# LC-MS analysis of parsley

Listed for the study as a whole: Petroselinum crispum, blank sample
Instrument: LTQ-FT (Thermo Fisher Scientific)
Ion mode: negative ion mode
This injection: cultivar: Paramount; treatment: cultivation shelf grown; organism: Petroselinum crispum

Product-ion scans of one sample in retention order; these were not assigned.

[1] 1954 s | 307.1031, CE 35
<peaks>
m/z 91.0292; i 3
m/z 120.9090; i 5
m/z 124.8691; i 4
m/z 131.1485; i 5
m/z 159.1218; i 12
m/z 162.8267; i 16
m/z 171.0527; i 5
m/z 175.1645; i 12
m/z 184.8350; i 4
m/z 189.1331; i 100
m/z 215.0211; i 7
m/z 219.2080; i 7
m/z 221.2719; i 4
m/z 241.1764; i 8
m/z 242.1399; i 16
m/z 243.0996; i 7
m/z 245.0921; i 9
m/z 255.1799; i 5
m/z 261.1417; i 12
m/z 263.1096; i 17
m/z 265.1669; i 22
m/z 271.3096; i 10
m/z 272.0176; i 6
m/z 273.0436; i 10
m/z 277.1099; i 4
m/z 289.1843; i 40
m/z 293.3289; i 6
</peaks>

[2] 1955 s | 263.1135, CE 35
<peaks>
m/z 96.9088; i 100
m/z 113.0262; i 6
m/z 123.8853; i 11
m/z 127.1206; i 16
m/z 137.0085; i 18
m/z 144.8669; i 16
m/z 149.0426; i 11
m/z 164.1671; i 3
m/z 175.0290; i 6
m/z 185.1151; i 27
m/z 204.2560; i 6
m/z 205.1758; i 19
m/z 233.0970; i 12
m/z 235.1694; i 13
m/z 245.3035; i 30
</peaks>

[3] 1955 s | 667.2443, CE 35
<peaks>
m/z 244.7871; i 10
m/z 307.2766; i 9
m/z 343.1960; i 12
m/z 364.3796; i 20
m/z 463.5078; i 38
m/z 468.2260; i 25
m/z 475.2816; i 56
m/z 493.2834; i 17
m/z 498.9796; i 15
m/z 535.1301; i 11
m/z 538.0113; i 26
m/z 538.6487; i 71
m/z 542.8232; i 9
m/z 546.4540; i 36
m/z 569.4666; i 9
m/z 578.7529; i 8
m/z 581.2642; i 100
m/z 592.4660; i 7
m/z 597.2477; i 11
m/z 607.3912; i 6
m/z 620.2236; i 40
m/z 621.0906; i 38
m/z 623.6136; i 57
m/z 625.6513; i 43
m/z 631.1615; i 5
m/z 649.0373; i 34
m/z 649.6387; i 17
m/z 650.4205; i 35
</peaks>

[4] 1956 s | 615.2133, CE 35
<peaks>
m/z 216.0818; i 6
m/z 221.2560; i 38
m/z 263.1979; i 64
m/z 365.9103; i 17
m/z 439.2797; i 61
m/z 455.3105; i 13
m/z 481.2272; i 17
m/z 499.9685; i 28
m/z 529.1204; i 39
m/z 533.2746; i 40
m/z 537.4814; i 89
m/z 539.3300; i 40
m/z 543.4393; i 16
m/z 554.9714; i 30
m/z 571.0582; i 67
m/z 579.3163; i 72
m/z 597.5273; i 100
</peaks>

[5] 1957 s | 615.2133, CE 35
<peaks>
m/z 185.1569; i 15
m/z 194.9507; i 13
m/z 219.0826; i 15
m/z 262.9832; i 78
m/z 264.2532; i 8
m/z 270.9069; i 43
m/z 306.9030; i 26
m/z 315.9775; i 38
m/z 334.2924; i 10
m/z 337.2121; i 15
m/z 422.3620; i 15
m/z 452.1267; i 18
m/z 453.3727; i 45
m/z 464.1657; i 24
m/z 469.9352; i 15
m/z 472.3208; i 15
m/z 481.3276; i 39
m/z 490.3361; i 47
m/z 499.6705; i 21
m/z 500.3579; i 42
m/z 520.2415; i 53
m/z 523.6610; i 11
m/z 529.2304; i 87
m/z 530.3751; i 29
m/z 542.1537; i 25
m/z 547.1426; i 13
m/z 552.3349; i 13
m/z 554.1745; i 15
m/z 570.5563; i 16
m/z 579.2690; i 25
m/z 581.1374; i 16
m/z 586.6061; i 9
m/z 596.4748; i 11
m/z 597.3461; i 100
m/z 598.5023; i 27
</peaks>

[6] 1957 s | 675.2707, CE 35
<peaks>
m/z 352.1626; i 21
m/z 367.3192; i 100
m/z 413.4688; i 15
m/z 417.2616; i 24
m/z 483.1987; i 26
m/z 589.1663; i 29
m/z 597.5692; i 10
m/z 627.3896; i 8
m/z 631.4382; i 76
m/z 656.8005; i 47
m/z 657.5887; i 27
</peaks>

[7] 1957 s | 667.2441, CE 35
<peaks>
m/z 358.9052; i 53
m/z 401.2129; i 6
m/z 443.3354; i 20
m/z 457.5603; i 65
m/z 463.5034; i 29
m/z 491.0032; i 12
m/z 505.2900; i 53
m/z 546.3313; i 15
m/z 587.1627; i 100
m/z 623.2957; i 29
m/z 625.6196; i 14
m/z 649.4262; i 41
</peaks>

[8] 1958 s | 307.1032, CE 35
<peaks>
m/z 102.8788; i 6
m/z 120.8682; i 4
m/z 144.0318; i 6
m/z 189.1279; i 8
m/z 190.8943; i 5
m/z 203.0616; i 29
m/z 237.1253; i 10
m/z 246.9960; i 14
m/z 263.1227; i 16
m/z 265.1079; i 100
m/z 265.9252; i 19
m/z 290.9876; i 38
</peaks>

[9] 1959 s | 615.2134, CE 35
<peaks>
m/z 254.0698; i 11
m/z 262.9710; i 87
m/z 304.2584; i 5
m/z 306.9288; i 100
m/z 307.8024; i 25
m/z 308.8057; i 7
m/z 315.1116; i 21
m/z 354.1475; i 15
m/z 368.2810; i 33
m/z 424.3259; i 26
m/z 456.0428; i 13
m/z 487.2916; i 11
m/z 499.1127; i 8
m/z 500.5319; i 39
m/z 516.0186; i 9
m/z 518.3409; i 55
m/z 529.4487; i 21
m/z 530.2270; i 17
m/z 534.0689; i 7
m/z 537.5455; i 36
m/z 544.4020; i 9
m/z 554.0863; i 9
m/z 571.2383; i 28
m/z 572.5842; i 22
m/z 582.4528; i 11
m/z 586.3153; i 20
m/z 590.8169; i 59
m/z 593.2793; i 34
m/z 597.4030; i 30
m/z 598.3737; i 31
</peaks>

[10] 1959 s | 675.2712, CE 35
<peaks>
m/z 335.3256; i 9
m/z 494.3080; i 46
m/z 527.9438; i 33
m/z 528.5744; i 24
m/z 549.3722; i 8
m/z 550.4299; i 21
m/z 554.4673; i 38
m/z 577.4896; i 8
m/z 589.2451; i 10
m/z 597.4875; i 28
m/z 613.4576; i 9
m/z 615.2268; i 23
m/z 631.2967; i 8
m/z 633.2188; i 14
m/z 656.2859; i 100
m/z 657.3432; i 56
m/z 658.2007; i 27
</peaks>

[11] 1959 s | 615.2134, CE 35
<peaks>
m/z 187.0944; i 12
m/z 263.0137; i 100
m/z 264.1262; i 30
m/z 265.1056; i 13
m/z 278.1910; i 10
m/z 306.0343; i 6
m/z 306.9930; i 26
m/z 307.9998; i 17
m/z 308.9713; i 19
m/z 341.0040; i 19
m/z 360.9882; i 13
m/z 390.2628; i 8
m/z 395.1627; i 40
m/z 400.3592; i 11
m/z 427.5015; i 9
m/z 448.9359; i 8
m/z 453.4958; i 11
m/z 455.2652; i 16
m/z 485.0156; i 6
m/z 489.4854; i 17
m/z 498.4163; i 22
m/z 500.4391; i 13
m/z 528.9062; i 17
m/z 531.2875; i 7
m/z 537.4460; i 15
m/z 538.2828; i 11
m/z 554.3301; i 8
m/z 557.3359; i 12
m/z 560.4008; i 10
m/z 564.2077; i 15
m/z 571.3602; i 6
m/z 573.2629; i 25
m/z 581.2493; i 8
m/z 587.2888; i 10
m/z 598.1895; i 36
m/z 599.4511; i 36
</peaks>

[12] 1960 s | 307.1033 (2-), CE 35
<peaks>
m/z 143.1637; i 5
m/z 172.8056; i 4
m/z 175.2374; i 8
m/z 191.1638; i 7
m/z 194.7246; i 5
m/z 203.2202; i 5
m/z 207.3891; i 5
m/z 211.1348; i 4
m/z 216.8329; i 14
m/z 225.0388; i 5
m/z 243.1993; i 4
m/z 247.2816; i 20
m/z 249.1611; i 11
m/z 265.2580; i 100
m/z 291.1959; i 22
</peaks>

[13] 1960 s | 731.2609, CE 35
<peaks>
m/z 229.0562; i 7
m/z 233.2567; i 23
m/z 422.9967; i 79
m/z 424.3199; i 21
m/z 498.3916; i 27
m/z 500.1085; i 18
m/z 540.3687; i 19
m/z 555.2430; i 17
m/z 570.4019; i 8
m/z 579.1486; i 58
m/z 616.5966; i 30
m/z 625.2372; i 24
m/z 640.4052; i 24
m/z 642.4203; i 24
m/z 646.3718; i 60
m/z 669.9338; i 37
m/z 688.3623; i 100
m/z 696.3235; i 26
m/z 700.6505; i 50
m/z 714.5196; i 66
</peaks>

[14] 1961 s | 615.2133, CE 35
<peaks>
m/z 221.2390; i 9
m/z 233.2392; i 8
m/z 262.3062; i 10
m/z 263.1741; i 100
m/z 264.0970; i 38
m/z 265.0718; i 33
m/z 305.7822; i 30
m/z 307.1810; i 89
m/z 307.8081; i 10
m/z 308.9650; i 19
m/z 330.9528; i 3
m/z 342.2603; i 21
m/z 419.3280; i 7
m/z 420.1746; i 21
m/z 430.0743; i 8
m/z 435.0793; i 7
m/z 473.2150; i 8
m/z 482.2419; i 5
m/z 495.4585; i 9
m/z 500.3857; i 6
m/z 501.4738; i 21
m/z 511.6789; i 9
m/z 528.4381; i 9
m/z 529.4713; i 63
m/z 530.4882; i 4
m/z 531.5461; i 38
m/z 572.5526; i 16
m/z 573.5507; i 11
m/z 580.2527; i 18
m/z 581.4246; i 25
m/z 582.4294; i 5
m/z 584.1578; i 10
m/z 597.3813; i 5
m/z 598.4288; i 26
m/z 599.4291; i 47
m/z 602.4511; i 45
</peaks>

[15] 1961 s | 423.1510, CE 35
<peaks>
m/z 131.0176; i 5
m/z 143.1472; i 5
m/z 156.9827; i 13
m/z 173.0965; i 22
m/z 175.0607; i 37
m/z 215.0872; i 6
m/z 243.0829; i 4
m/z 300.7073; i 5
m/z 305.3702; i 4
m/z 361.2312; i 16
m/z 363.1815; i 40
m/z 377.2184; i 65
m/z 387.1426; i 3
m/z 405.3085; i 100
</peaks>

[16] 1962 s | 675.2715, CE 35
<peaks>
m/z 306.8501; i 5
m/z 341.3346; i 45
m/z 367.0931; i 27
m/z 368.2089; i 35
m/z 373.2304; i 30
m/z 449.2963; i 7
m/z 468.7772; i 21
m/z 479.9683; i 15
m/z 495.2791; i 17
m/z 531.2639; i 24
m/z 577.1340; i 27
m/z 589.5796; i 8
m/z 590.6336; i 89
m/z 631.6450; i 44
m/z 632.3455; i 86
m/z 633.4362; i 22
m/z 636.3371; i 17
m/z 658.3448; i 100
</peaks>

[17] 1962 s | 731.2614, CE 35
<peaks>
m/z 246.2634; i 8
m/z 374.3120; i 8
m/z 423.3439; i 11
m/z 424.3143; i 100
m/z 521.1447; i 8
m/z 599.2398; i 40
m/z 605.4213; i 12
m/z 646.3224; i 14
m/z 654.2098; i 15
m/z 660.5260; i 10
m/z 671.4036; i 6
m/z 688.2946; i 39
m/z 696.3412; i 26
m/z 710.0267; i 13
m/z 713.9711; i 31
</peaks>

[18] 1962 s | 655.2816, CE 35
<peaks>
m/z 208.9179; i 4
m/z 262.8343; i 22
m/z 306.3500; i 11
m/z 329.3253; i 4
m/z 347.1218; i 100
m/z 363.0770; i 5
m/z 388.9219; i 7
m/z 485.2967; i 7
m/z 522.9800; i 3
m/z 535.3561; i 7
m/z 557.3436; i 8
m/z 567.1638; i 9
m/z 591.8954; i 5
m/z 592.8256; i 4
m/z 610.7336; i 31
m/z 637.2864; i 22
</peaks>

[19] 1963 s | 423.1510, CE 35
<peaks>
m/z 128.9849; i 3
m/z 131.0392; i 12
m/z 143.1215; i 5
m/z 148.9503; i 5
m/z 156.9476; i 21
m/z 158.9019; i 3
m/z 173.0732; i 19
m/z 175.0150; i 33
m/z 179.1397; i 6
m/z 190.9448; i 6
m/z 235.1156; i 4
m/z 243.0635; i 5
m/z 247.1529; i 7
m/z 287.2840; i 3
m/z 305.1614; i 10
m/z 332.9901; i 4
m/z 335.2126; i 6
m/z 337.3694; i 6
m/z 361.2917; i 9
m/z 363.2517; i 44
m/z 377.1530; i 76
m/z 379.3738; i 8
m/z 387.1969; i 7
m/z 405.2404; i 100
</peaks>

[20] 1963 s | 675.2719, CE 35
<peaks>
m/z 191.9189; i 20
m/z 231.2543; i 14
m/z 307.1685; i 18
m/z 328.3441; i 9
m/z 331.2198; i 45
m/z 350.2794; i 17
m/z 368.4006; i 63
m/z 370.0629; i 12
m/z 411.4784; i 22
m/z 431.1365; i 30
m/z 450.5518; i 13
m/z 472.1100; i 6
m/z 481.7521; i 72
m/z 486.2001; i 10
m/z 496.1471; i 62
m/z 500.4739; i 39
m/z 542.4725; i 37
m/z 590.3563; i 83
m/z 596.4103; i 39
m/z 616.1567; i 18
m/z 630.5989; i 6
m/z 632.3873; i 17
m/z 645.5728; i 26
m/z 646.5552; i 30
m/z 657.2674; i 23
m/z 658.3196; i 100
</peaks>

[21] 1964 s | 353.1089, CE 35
<peaks>
m/z 191.1574; i 10
m/z 192.9637; i 4
m/z 221.1949; i 100
m/z 246.1949; i 4
m/z 253.0377; i 7
m/z 261.2823; i 4
m/z 293.1927; i 15
m/z 294.0768; i 6
m/z 304.3132; i 12
m/z 308.1260; i 10
m/z 309.1807; i 15
m/z 333.8357; i 8
m/z 335.3234; i 13
</peaks>

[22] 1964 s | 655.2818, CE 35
<peaks>
m/z 202.9032; i 12
m/z 249.2570; i 4
m/z 262.9727; i 36
m/z 301.1823; i 7
m/z 303.2738; i 3
m/z 307.0555; i 5
m/z 317.1747; i 8
m/z 345.1154; i 13
m/z 347.0958; i 100
m/z 388.1652; i 10
m/z 389.1406; i 8
m/z 390.9907; i 8
m/z 429.2747; i 13
m/z 453.1721; i 6
m/z 498.1995; i 11
m/z 511.3985; i 13
m/z 567.0502; i 10
m/z 568.1917; i 3
m/z 569.7327; i 6
m/z 581.7699; i 5
m/z 593.5935; i 11
m/z 595.3743; i 10
m/z 610.8455; i 49
m/z 637.2466; i 12
m/z 638.4625; i 15
</peaks>

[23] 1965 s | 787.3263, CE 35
<peaks>
m/z 346.0870; i 3
m/z 347.1245; i 4
m/z 437.1474; i 7
m/z 438.1481; i 8
m/z 439.2059; i 16
m/z 440.2161; i 9
m/z 479.1870; i 100
m/z 611.1005; i 4
m/z 743.3077; i 4
</peaks>

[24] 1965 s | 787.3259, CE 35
<peaks>
m/z 263.1592; i 6
m/z 346.1032; i 4
m/z 347.1772; i 4
m/z 348.0466; i 3
m/z 437.1767; i 10
m/z 438.2628; i 9
m/z 439.2670; i 24
m/z 440.2880; i 11
m/z 478.2916; i 5
m/z 479.3513; i 100
m/z 769.4695; i 3
</peaks>

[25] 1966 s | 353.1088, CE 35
<peaks>
m/z 100.8819; i 4
m/z 138.9887; i 4
m/z 160.9968; i 35
m/z 162.9404; i 15
m/z 172.1250; i 5
m/z 179.0937; i 11
m/z 191.2411; i 52
m/z 221.1082; i 100
m/z 222.2744; i 4
m/z 232.8882; i 8
m/z 265.1919; i 8
m/z 267.1737; i 11
m/z 291.2650; i 4
m/z 293.1753; i 12
m/z 309.2750; i 14
m/z 313.2345; i 9
m/z 323.3614; i 10
m/z 333.6860; i 14
m/z 334.4010; i 7
m/z 335.2769; i 5
m/z 337.2469; i 20
m/z 338.1067; i 7
</peaks>

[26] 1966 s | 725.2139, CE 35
<peaks>
m/z 210.1454; i 7
m/z 251.2467; i 16
m/z 307.1759; i 6
m/z 331.3747; i 12
m/z 345.3461; i 4
m/z 419.2502; i 65
m/z 424.9973; i 10
m/z 450.8650; i 14
m/z 477.3823; i 6
m/z 505.3340; i 12
m/z 519.0711; i 11
m/z 521.5579; i 6
m/z 533.3560; i 9
m/z 535.4440; i 8
m/z 537.0558; i 3
m/z 554.9746; i 57
m/z 565.2891; i 18
m/z 584.8781; i 10
m/z 605.4418; i 24
m/z 607.4366; i 9
m/z 623.3598; i 34
m/z 634.5485; i 6
m/z 639.4359; i 44
m/z 640.7633; i 23
m/z 645.3548; i 6
m/z 649.2868; i 47
m/z 653.8261; i 19
m/z 665.2938; i 9
m/z 667.3475; i 72
m/z 681.4014; i 15
m/z 683.1537; i 66
m/z 709.2842; i 100
</peaks>

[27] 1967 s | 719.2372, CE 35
<peaks>
m/z 264.1731; i 23
m/z 403.9596; i 9
m/z 410.2050; i 11
m/z 411.1633; i 45
m/z 427.2682; i 19
m/z 470.9896; i 19
m/z 527.1765; i 11
m/z 533.3515; i 21
m/z 541.4382; i 64
m/z 542.2621; i 7
m/z 557.0349; i 40
m/z 574.4318; i 16
m/z 600.3033; i 24
m/z 613.2458; i 8
m/z 629.5571; i 29
m/z 633.3731; i 10
m/z 636.4664; i 15
m/z 654.9260; i 5
m/z 675.3317; i 47
m/z 684.4993; i 15
m/z 699.4749; i 100
m/z 700.3498; i 70
m/z 701.1575; i 49
m/z 702.3397; i 14
m/z 708.8189; i 16
</peaks>

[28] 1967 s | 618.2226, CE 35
<peaks>
m/z 196.9343; i 13
m/z 262.8713; i 69
m/z 263.8454; i 47
m/z 299.3738; i 15
m/z 308.0736; i 85
m/z 308.9078; i 36
m/z 329.9282; i 32
m/z 344.2805; i 21
m/z 388.2299; i 13
m/z 405.3954; i 11
m/z 407.4421; i 14
m/z 408.2430; i 12
m/z 447.8641; i 15
m/z 452.7842; i 9
m/z 455.3977; i 34
m/z 471.2939; i 32
m/z 486.2344; i 12
m/z 488.3726; i 10
m/z 497.3154; i 53
m/z 500.4208; i 20
m/z 501.4984; i 13
m/z 502.2881; i 14
m/z 518.4777; i 21
m/z 520.2363; i 53
m/z 522.3489; i 13
m/z 527.4023; i 20
m/z 530.4125; i 49
m/z 531.3033; i 18
m/z 555.3473; i 55
m/z 572.4254; i 33
m/z 574.2079; i 53
m/z 582.5020; i 34
m/z 594.9135; i 36
m/z 599.4583; i 100
m/z 600.3848; i 59
m/z 601.0710; i 24
</peaks>

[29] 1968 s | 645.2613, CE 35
<peaks>
m/z 307.2153; i 17
m/z 451.3781; i 8
m/z 469.3918; i 74
m/z 565.3582; i 6
m/z 583.4005; i 4
m/z 585.3465; i 7
m/z 609.3317; i 4
m/z 627.3519; i 100
</peaks>

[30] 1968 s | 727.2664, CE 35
<peaks>
m/z 303.0432; i 10
m/z 320.0930; i 7
m/z 372.1817; i 10
m/z 388.1031; i 4
m/z 419.1180; i 80
m/z 502.9918; i 8
m/z 527.2632; i 32
m/z 546.3300; i 8
m/z 555.1258; i 13
m/z 558.9772; i 33
m/z 563.1539; i 4
m/z 566.9145; i 9
m/z 581.1206; i 5
m/z 587.9533; i 5
m/z 597.3063; i 9
m/z 606.7344; i 12
m/z 607.3606; i 12
m/z 611.4190; i 18
m/z 621.4237; i 17
m/z 623.2107; i 42
m/z 628.8018; i 3
m/z 640.7895; i 11
m/z 649.2507; i 20
m/z 667.0981; i 36
m/z 681.4859; i 38
m/z 683.3222; i 100
m/z 696.5052; i 4
m/z 708.6845; i 45
m/z 709.5314; i 19
</peaks>
